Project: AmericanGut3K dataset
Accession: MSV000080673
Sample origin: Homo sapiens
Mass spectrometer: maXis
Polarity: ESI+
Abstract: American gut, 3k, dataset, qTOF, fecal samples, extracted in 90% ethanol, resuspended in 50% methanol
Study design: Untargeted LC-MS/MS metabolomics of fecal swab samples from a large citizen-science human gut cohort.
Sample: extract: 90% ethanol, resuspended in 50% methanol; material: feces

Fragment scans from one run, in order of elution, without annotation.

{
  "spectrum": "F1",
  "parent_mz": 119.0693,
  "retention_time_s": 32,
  "masses": [79.0163,83.0473,87.0461,90.0944,91.9001,97.9920,101.0559,103.0555],
  "heights": [81,100,51,61,29,29,73,37]
}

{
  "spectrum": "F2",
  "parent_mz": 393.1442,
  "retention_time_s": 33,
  "masses": [157.0166,170.9970,173.0842,175.0294,189.0073,193.0400,227.2013,241.0860,255.0674,257.0690,261.0504,273.0804,274.0855,275.0800,276.0592,289.0620,293.0837,304.9876],
  "heights": [31,16,9,47,12,32,12,10,10,36,11,34,15,100,14,9,14,12]
}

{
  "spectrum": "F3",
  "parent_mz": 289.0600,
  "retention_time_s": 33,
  "masses": [127.0048,128.9793,130.1200,136.0674,152.9866,157.1326,170.9967,171.1496,189.0083,190.9958,207.0158,238.0651,271.0430,272.0556,287.0747,287.1247,287.2404,289.0569],
  "heights": [8,6,17,7,24,9,32,21,78,17,35,7,20,7,7,13,13,100]
}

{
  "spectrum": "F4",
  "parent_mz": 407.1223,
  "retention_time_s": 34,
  "masses": [93.0739,99.0414,152.9859,157.0176,170.9957,189.0052,207.0178,260.0376,271.0457,272.0714,275.0709,287.0206,287.0617,289.0590,290.0573,291.0567,374.9947,390.1382],
  "heights": [4,5,12,11,34,34,14,5,15,4,10,5,4,100,4,8,4,4]
}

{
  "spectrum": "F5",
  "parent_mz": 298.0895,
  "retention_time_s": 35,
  "masses": [83.0480,105.0717,111.1165,136.0746,155.0709,161.0988,165.0544,168.0539,176.0696,182.0614,182.0862,188.1087,208.0579,226.0653,237.0876,251.1036,259.1086,298.0862],
  "heights": [8,11,8,15,9,8,8,9,7,10,8,8,11,12,15,22,9,100]
}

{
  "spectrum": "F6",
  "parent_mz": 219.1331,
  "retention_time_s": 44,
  "masses": [86.0964,112.9704,116.0683,131.9456,132.1003,133.0440,138.0704,147.1130,149.0103,170.0332,172.1186,173.1291,186.0370,186.0950,191.0492,201.1258,209.0514,219.1354],
  "heights": [41,4,7,5,27,5,4,6,5,8,6,37,10,7,8,9,7,100]
}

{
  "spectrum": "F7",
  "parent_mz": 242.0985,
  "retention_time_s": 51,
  "masses": [84.0802,86.0944,100.0393,101.0620,107.0508,129.0963,130.0461,152.9839,161.1023,178.1130,181.0765,184.0666,187.1289,196.0638,197.0742,220.0552,229.0643,242.1020],
  "heights": [7,8,10,9,9,17,8,9,7,9,7,9,8,8,8,7,9,100]
}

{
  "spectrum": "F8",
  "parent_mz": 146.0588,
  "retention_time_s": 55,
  "masses": [98.9731,100.1086,118.0640,122.0216,124.9701,125.0245,128.0503,128.0877,133.0369,134.0175,146.0607],
  "heights": [7,9,10,9,11,6,10,6,11,11,100]
}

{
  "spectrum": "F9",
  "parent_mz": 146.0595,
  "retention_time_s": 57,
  "masses": [81.0312,91.0529,97.0281,100.0942,105.0430,117.0591,118.0393,118.0614,121.9627,122.0189,128.0496,130.9986,131.0230,133.0299,135.0292,146.0581],
  "heights": [5,5,6,6,8,7,7,13,7,7,17,6,11,6,7,100]
}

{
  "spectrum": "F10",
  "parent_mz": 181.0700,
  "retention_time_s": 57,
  "masses": [84.0782,86.0932,96.0560,97.0661,126.1545,128.9480,133.9706,137.0829,138.0663,141.9566,147.1155,154.0869,157.0520,163.0555,181.0699],
  "heights": [7,8,5,5,10,6,9,8,15,7,6,8,8,8,100]
}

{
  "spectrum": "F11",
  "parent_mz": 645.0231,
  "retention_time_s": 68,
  "masses": [163.0672,284.9896,290.0571,299.0151,361.9349,372.0915,373.4334,453.5183,475.0130,479.9217,493.0813,497.0040,510.0901,555.5246,557.0221,594.9932,629.2501,642.0162],
  "heights": [59,70,75,61,75,100,59,93,61,55,70,57,55,61,55,55,70,75]
}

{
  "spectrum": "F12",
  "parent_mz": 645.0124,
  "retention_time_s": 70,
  "masses": [119.0893,229.0301,241.0340,304.9841,317.0912,331.9858,383.4705,386.1067,416.1031,433.0880,445.1799,462.1085,464.0406,467.0925,470.2436,535.5488,622.0197,645.0053],
  "heights": [36,43,39,36,48,38,73,38,43,36,32,32,36,45,38,36,57,100]
}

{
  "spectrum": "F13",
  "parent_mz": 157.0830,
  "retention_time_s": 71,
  "masses": [86.0578,90.9475,106.9889,109.9948,116.9726,124.9726,134.9830,139.0782,140.1092,142.9833,143.0121,144.9640,146.0330,157.0835],
  "heights": [7,7,7,13,6,7,16,10,7,9,11,7,13,100]
}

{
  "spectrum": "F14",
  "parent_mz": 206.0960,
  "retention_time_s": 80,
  "masses": [97.0627,100.0715,118.0649,130.0612,132.0816,143.0679,145.9910,146.0598,160.0736,160.0930,161.0766,161.9899,163.0054,167.0104,170.0585,182.1229,188.0713,189.0585],
  "heights": [6,4,25,4,16,7,10,51,4,4,7,5,6,6,6,8,100,7]
}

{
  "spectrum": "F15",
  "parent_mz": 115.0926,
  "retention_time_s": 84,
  "masses": [74.9317,102.9419,104.0128,108.9595,115.0928],
  "heights": [31,20,34,27,100]
}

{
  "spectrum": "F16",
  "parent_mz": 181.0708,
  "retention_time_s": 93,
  "masses": [83.0174,84.0726,86.0939,95.9716,97.9666,124.0500,125.9606,140.9544,157.9747,159.9762,165.0490,181.0701],
  "heights": [6,7,4,5,6,17,4,4,9,13,8,100]
}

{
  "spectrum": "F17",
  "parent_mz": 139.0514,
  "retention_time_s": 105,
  "masses": [81.9711,84.0791,100.0234,100.9888,116.9754,119.0007,126.0428,127.0442,130.0457,135.9592,139.0510],
  "heights": [3,3,5,5,4,6,30,6,4,3,100]
}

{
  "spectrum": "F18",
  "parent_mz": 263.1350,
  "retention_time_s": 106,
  "masses": [261.1300,263.1343],
  "heights": [100,24]
}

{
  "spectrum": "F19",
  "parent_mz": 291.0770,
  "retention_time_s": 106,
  "masses": [81.0329,86.0933,115.0074,116.9631,117.0143,144.0665,161.1292,165.0651,177.0415,189.0273,190.1290,205.0147,215.0216,221.0654,229.0861,250.1796,274.1380,289.0892],
  "heights": [12,17,18,13,16,12,12,13,17,27,13,32,14,42,12,14,17,100]
}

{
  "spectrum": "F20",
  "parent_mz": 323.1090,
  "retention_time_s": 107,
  "masses": [109.0747,143.0033,145.0149,155.8148,163.0254,165.0171,181.9807,189.0457,207.0534,233.0654,251.0821,270.1072,273.1554,277.0508,277.0934,278.0980,295.1042,323.1046],
  "heights": [4,4,9,5,21,3,4,16,19,22,21,3,4,6,100,6,20,5]
}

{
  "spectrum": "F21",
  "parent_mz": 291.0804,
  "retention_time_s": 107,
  "masses": [115.0874,136.0722,139.0269,151.0408,159.0013,159.0349,176.9853,179.0010,195.0477,196.0020,209.9558,221.0641,228.9504,229.0502,231.0783,247.0201,289.0894,291.0801],
  "heights": [9,11,8,7,11,19,7,8,8,8,8,15,7,9,14,13,100,97]
}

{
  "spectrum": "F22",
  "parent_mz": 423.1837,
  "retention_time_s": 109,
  "masses": [143.0277,152.0732,162.9059,203.0585,207.0475,216.9449,248.0118,256.0858,256.9242,261.1282,301.0672,331.2230,380.8871,401.0744,421.0721,421.1104,421.2440,423.1819],
  "heights": [8,9,10,8,8,12,8,9,10,8,9,9,8,9,10,15,9,100]
}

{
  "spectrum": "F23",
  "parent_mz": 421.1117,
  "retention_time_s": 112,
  "masses": [125.0724,127.0375,129.1012,130.0856,144.0821,150.0718,164.1090,176.0527,177.1647,221.0634,239.0877,239.1506,339.1471,378.0458,379.0226,389.1446,397.1930,421.1107],
  "heights": [5,6,4,5,6,4,4,5,4,5,6,4,4,5,4,5,5,100]
}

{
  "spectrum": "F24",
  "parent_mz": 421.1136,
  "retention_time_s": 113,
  "masses": [112.0896,126.0865,148.0563,177.1115,180.0264,206.0744,224.1206,242.1384,243.0121,277.1615,289.9329,290.0699,314.0492,327.1271,340.2422,397.9853,415.0050,421.1128],
  "heights": [4,5,6,3,4,4,4,5,4,4,6,4,4,6,3,3,4,100]
}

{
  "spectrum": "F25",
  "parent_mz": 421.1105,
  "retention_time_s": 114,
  "masses": [87.0434,201.1166,221.0772,227.1250,228.1293,257.0706,288.0622,309.1255,313.0410,316.1137,335.6932,335.7943,338.1339,357.0918,365.3606,371.0368,419.2108,421.1087],
  "heights": [7,8,6,6,6,9,8,8,7,9,7,12,6,7,7,6,7,100]
}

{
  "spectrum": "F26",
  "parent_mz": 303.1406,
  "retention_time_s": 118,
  "masses": [112.9891,142.0893,157.9664,171.0562,176.0789,194.8995,199.1774,205.1172,212.1162,215.0906,225.1571,227.1864,228.0694,229.1599,258.0810,261.1625,301.1594,303.1386],
  "heights": [10,10,9,11,9,9,12,11,9,12,11,11,12,10,15,14,11,100]
}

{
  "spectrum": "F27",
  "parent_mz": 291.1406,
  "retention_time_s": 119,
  "masses": [95.0844,113.0250,154.0805,155.9745,157.0600,158.0805,160.0740,171.0999,172.1353,174.0738,184.1273,201.0678,209.0410,231.0700,248.9601,259.1127,279.1466,291.1411],
  "heights": [5,5,6,5,7,5,6,6,5,6,6,7,5,7,6,8,5,100]
}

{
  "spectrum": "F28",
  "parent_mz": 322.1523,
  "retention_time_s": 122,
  "masses": [111.0537,120.0807,144.0731,162.0914,177.1049,197.9832,199.0217,263.9920,296.0900,302.1823,303.1417,303.8154,304.1492,304.2867,305.1523,320.1393,320.1678,322.1562],
  "heights": [4,8,7,3,4,5,5,4,4,4,100,4,13,5,5,4,5,31]
}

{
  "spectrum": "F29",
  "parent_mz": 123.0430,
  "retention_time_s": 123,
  "masses": [77.0386,79.0014,84.9548,95.0478,96.0527,99.9515,104.0001,113.9645,123.0424],
  "heights": [8,6,5,14,5,5,5,7,100]
}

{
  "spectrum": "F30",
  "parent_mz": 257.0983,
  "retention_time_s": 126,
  "masses": [90.0631,127.0604,137.0686,159.1125,171.1014,189.0470,198.0947,210.0278,217.0335,233.0007,235.0270,235.0536,235.7392,236.0542,239.0464,240.1471,255.1920,257.0980],
  "heights": [7,9,8,7,7,11,11,10,11,8,8,11,10,7,7,11,8,100]
}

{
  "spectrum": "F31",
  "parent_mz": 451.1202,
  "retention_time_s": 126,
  "masses": [133.0642,177.0447,204.0610,207.0567,237.0718,259.1166,283.1127,293.1408,298.0073,315.0712,319.0684,321.1198,331.1702,348.1662,378.1569,404.2077,448.2174,451.1194],
  "heights": [5,9,7,11,7,6,6,5,6,5,5,10,10,5,5,5,6,100]
}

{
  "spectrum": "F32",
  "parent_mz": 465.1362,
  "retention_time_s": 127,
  "masses": [83.9731,130.0468,133.0805,138.1305,151.0339,171.0646,184.1018,216.1126,273.1020,282.0002,283.1754,287.1553,305.1562,400.3586,449.2112,462.2091,463.1229,465.1328],
  "heights": [6,6,7,7,6,8,7,6,7,7,14,6,7,7,7,6,7,100]
}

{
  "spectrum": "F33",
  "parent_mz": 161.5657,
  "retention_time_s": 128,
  "masses": [82.9812,91.0216,100.9886,113.0343,117.0379,119.0041,122.0406,126.0437,139.0513,140.0544,144.0098,145.0187,148.0554],
  "heights": [5,9,18,9,9,5,4,73,100,5,4,25,36]
}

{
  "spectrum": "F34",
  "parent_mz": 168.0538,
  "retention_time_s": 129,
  "masses": [100.0262,113.0417,115.0083,117.0396,126.0474,130.0420,133.0316,138.0318,139.0518,142.0408,143.0070,144.9868,146.0404,148.0566,160.0619,160.2048,163.0240,168.0533],
  "heights": [3,4,3,13,5,4,2,2,26,3,3,4,4,10,3,3,7,100]
}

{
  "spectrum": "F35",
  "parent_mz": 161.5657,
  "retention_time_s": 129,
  "masses": [91.0227,97.0637,97.9689,100.9908,104.0289,113.0330,114.0386,119.0015,126.0425,135.0500,139.0511,140.0511,141.0477,145.0158,147.0077,148.0547,149.0077,152.0614],
  "heights": [5,7,7,32,16,23,6,12,82,8,100,10,8,38,6,34,7,8]
}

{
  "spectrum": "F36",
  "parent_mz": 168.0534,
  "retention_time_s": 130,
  "masses": [79.0518,84.9573,90.9458,91.0242,107.0468,116.9615,117.0385,122.0628,126.0399,130.0440,133.0197,135.0479,139.0500,143.9932,145.0145,148.0564,155.0475,168.0548],
  "heights": [3,5,2,2,2,2,7,3,3,3,2,5,16,2,3,10,8,100]
}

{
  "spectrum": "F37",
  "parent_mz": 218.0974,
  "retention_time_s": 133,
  "masses": [77.0137,84.9614,104.0273,110.9740,113.0355,115.0717,122.0469,135.0035,152.0601,153.0203,161.0653,170.0673,171.0312,179.0534,189.0374,195.0624,207.0564,209.0989],
  "heights": [16,15,17,14,43,37,21,21,24,40,100,74,37,18,16,21,16,13]
}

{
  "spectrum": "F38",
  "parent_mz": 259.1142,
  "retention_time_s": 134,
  "masses": [98.0971,121.0381,129.0677,130.9830,148.1160,161.0593,171.0364,180.9813,189.0396,207.0503,208.0429,217.0376,219.0392,227.0539,235.0454,241.0539,253.0615,259.1159],
  "heights": [12,9,9,9,11,9,9,9,22,12,13,17,11,15,61,10,41,100]
}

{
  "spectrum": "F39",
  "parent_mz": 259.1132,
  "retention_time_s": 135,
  "masses": [86.0899,99.1001,128.9867,137.0518,143.0360,143.9939,157.0341,161.0096,166.1096,192.0328,192.0753,200.0279,207.0526,217.0419,235.0504,253.0500,257.1754,259.1130],
  "heights": [8,6,9,6,6,6,7,7,6,8,7,7,8,11,12,8,8,100]
}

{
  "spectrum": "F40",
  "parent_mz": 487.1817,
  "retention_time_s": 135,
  "masses": [89.0582,133.0843,187.1087,215.1391,238.9071,259.0977,261.1060,312.1601,327.1958,328.1248,336.0895,393.2076,394.2130,396.1983,423.2255,468.1648,485.1786,487.1848],
  "heights": [11,23,15,11,12,13,10,16,48,18,11,100,30,12,29,11,30,89]
}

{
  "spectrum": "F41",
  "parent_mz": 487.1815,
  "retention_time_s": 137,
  "masses": [207.0565,259.0833,259.1191,278.0974,321.1194,327.2032,328.1223,349.1836,369.4122,393.2096,394.2129,407.1797,409.1789,410.1712,423.2148,470.2633,485.1481,487.1875],
  "heights": [15,8,8,8,11,9,8,14,8,100,20,14,22,8,11,8,10,50]
}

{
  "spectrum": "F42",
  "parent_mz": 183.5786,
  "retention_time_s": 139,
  "masses": [100.9907,113.0354,118.9972,126.0434,135.0484,139.0516,145.0161,148.0567,161.0642,162.0669,163.0265,181.0371],
  "heights": [7,6,3,23,6,48,13,12,100,4,13,3]
}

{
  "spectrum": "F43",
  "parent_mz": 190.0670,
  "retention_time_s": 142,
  "masses": [116.0029,117.0392,126.0426,126.9495,133.0129,139.0518,139.9797,146.0390,147.0148,161.0637,162.0627,163.0290,177.0596,180.0723,190.0677],
  "heights": [3,4,2,3,2,12,3,3,3,16,3,2,5,4,100]
}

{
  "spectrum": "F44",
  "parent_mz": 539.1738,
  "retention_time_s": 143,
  "masses": [219.1741,224.1015,231.0302,266.1190,281.0981,282.1555,283.1312,303.1022,344.1591,357.1296,419.2215,420.2313,437.2369,463.1776,521.1830,537.2006,537.2936,539.1765],
  "heights": [6,6,5,6,7,6,5,10,5,5,23,6,5,5,6,12,11,100]
}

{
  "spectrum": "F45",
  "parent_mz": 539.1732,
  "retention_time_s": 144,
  "masses": [166.0969,184.0707,215.0324,237.0996,268.1480,285.0194,287.1473,326.1370,379.1343,379.1712,419.0754,419.2239,424.0530,431.2184,437.2385,536.1567,537.2072,539.1730],
  "heights": [4,4,4,4,4,4,5,4,4,4,4,25,4,6,10,8,7,100]
}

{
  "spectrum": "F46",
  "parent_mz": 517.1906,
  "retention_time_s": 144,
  "masses": [161.0589,161.1120,193.0649,259.1066,263.1256,265.0997,300.1448,331.2082,344.1041,387.7059,437.1896,437.2386,438.2466,438.2817,514.2466,514.3120,515.2180,515.2557],
  "heights": [7,9,6,7,9,5,6,7,6,6,8,100,13,7,7,6,8,6]
}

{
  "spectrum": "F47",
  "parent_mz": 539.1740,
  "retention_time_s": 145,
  "masses": [117.0809,133.0857,184.1289,195.0577,235.0936,269.1702,303.1284,305.0992,325.1353,342.1258,419.2246,420.2347,437.2389,460.6743,467.4958,516.2665,537.2067,539.1780],
  "heights": [4,4,5,6,4,7,5,6,5,4,19,5,4,4,5,4,7,100]
}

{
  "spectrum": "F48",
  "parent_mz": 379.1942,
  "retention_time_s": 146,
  "masses": [86.0961,120.0796,136.0606,141.0816,148.0619,202.1071,236.1305,265.1065,273.1636,277.1004,323.2029,330.6763,333.1682,359.2218,363.1750,377.1546,377.2189,379.1926],
  "heights": [10,9,41,4,19,6,4,11,6,6,8,5,16,5,5,25,5,100]
}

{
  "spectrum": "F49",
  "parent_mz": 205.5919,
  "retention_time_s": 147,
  "masses": [100.9900,126.0429,139.0517,145.0161,148.0557,161.0631,163.0270,181.0367,183.0779,184.0747,189.0413],
  "heights": [6,7,22,20,9,74,18,4,100,5,24]
}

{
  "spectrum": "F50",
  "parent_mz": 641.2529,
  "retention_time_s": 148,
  "masses": [89.0589,133.0849,156.0094,177.1102,271.0308,371.2267,372.2298],
  "heights": [14,20,10,8,12,100,17]
}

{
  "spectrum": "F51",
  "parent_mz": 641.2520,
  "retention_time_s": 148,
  "masses": [89.0591,133.0853,156.0105,177.1111,271.0305,371.2265,372.2291],
  "heights": [14,18,9,8,10,100,16]
}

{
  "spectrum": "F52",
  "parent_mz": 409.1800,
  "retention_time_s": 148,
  "masses": [349.1806,407.1870,409.1832],
  "heights": [12,100,39]
}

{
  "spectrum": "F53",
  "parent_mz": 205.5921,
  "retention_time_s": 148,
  "masses": [86.0968,100.9905,126.0429,139.0503,145.0157,148.0566,152.0586,161.0646,163.0274,183.0776,184.0793,187.0275,189.0422],
  "heights": [6,6,8,19,17,16,6,61,25,100,6,5,31]
}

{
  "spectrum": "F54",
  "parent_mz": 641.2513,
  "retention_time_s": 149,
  "masses": [89.0588,133.0856,156.0089,177.1108,271.0299,371.2264,372.2306],
  "heights": [16,23,8,9,11,100,17]
}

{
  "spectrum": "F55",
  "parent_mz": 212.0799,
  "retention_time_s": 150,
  "masses": [96.0887,117.0361,139.0508,146.0437,147.0350,148.0561,157.0727,159.0500,161.0641,163.0276,168.0569,174.0684,175.1136,178.9987,183.0768,190.0668,204.0687,212.0786],
  "heights": [4,4,11,3,3,3,4,4,24,4,10,4,4,6,28,4,3,100]
}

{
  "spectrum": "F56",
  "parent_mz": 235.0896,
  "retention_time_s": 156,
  "masses": [89.0576,115.9581,138.0337,139.0532,146.0401,147.0365,152.0609,160.0484,161.0654,163.0237,178.9955,182.0561,183.0776,196.0763,205.0112,205.0926,213.0764,235.0888],
  "heights": [10,7,23,10,12,38,12,12,10,11,10,17,22,7,20,23,19,100]
}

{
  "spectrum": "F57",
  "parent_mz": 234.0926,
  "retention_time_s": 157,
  "masses": [126.0417,139.0537,145.0172,146.0375,147.0408,152.0611,159.0440,161.0636,168.0540,173.9985,181.0710,183.0763,189.0456,204.0732,205.0121,205.0900,207.0499,234.0931],
  "heights": [5,10,4,5,6,6,4,38,6,3,4,24,3,4,3,10,4,100]
}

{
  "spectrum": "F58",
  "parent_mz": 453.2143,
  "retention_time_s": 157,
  "masses": [393.2097,451.2144,453.2141],
  "heights": [13,100,7]
}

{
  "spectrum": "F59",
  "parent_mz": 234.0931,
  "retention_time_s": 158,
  "masses": [84.0757,86.0917,111.0200,132.0401,139.0491,145.0178,148.0583,153.0793,161.0651,170.0034,174.0468,174.0738,183.0763,190.0485,202.0635,205.0949,207.0539,234.0923],
  "heights": [4,8,4,4,13,9,5,5,28,4,5,4,30,7,7,12,9,100]
}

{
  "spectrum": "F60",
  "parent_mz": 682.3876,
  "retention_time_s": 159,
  "masses": [89.0579,131.0690,133.0836,177.1118,299.0881,315.6703,345.3793,451.8759,503.3044,504.3104,525.2894,569.3140,570.3271,599.3331,663.2861,664.2794,679.2469,682.3867],
  "heights": [21,12,33,18,5,6,8,6,100,19,25,22,6,7,21,15,8,96]
}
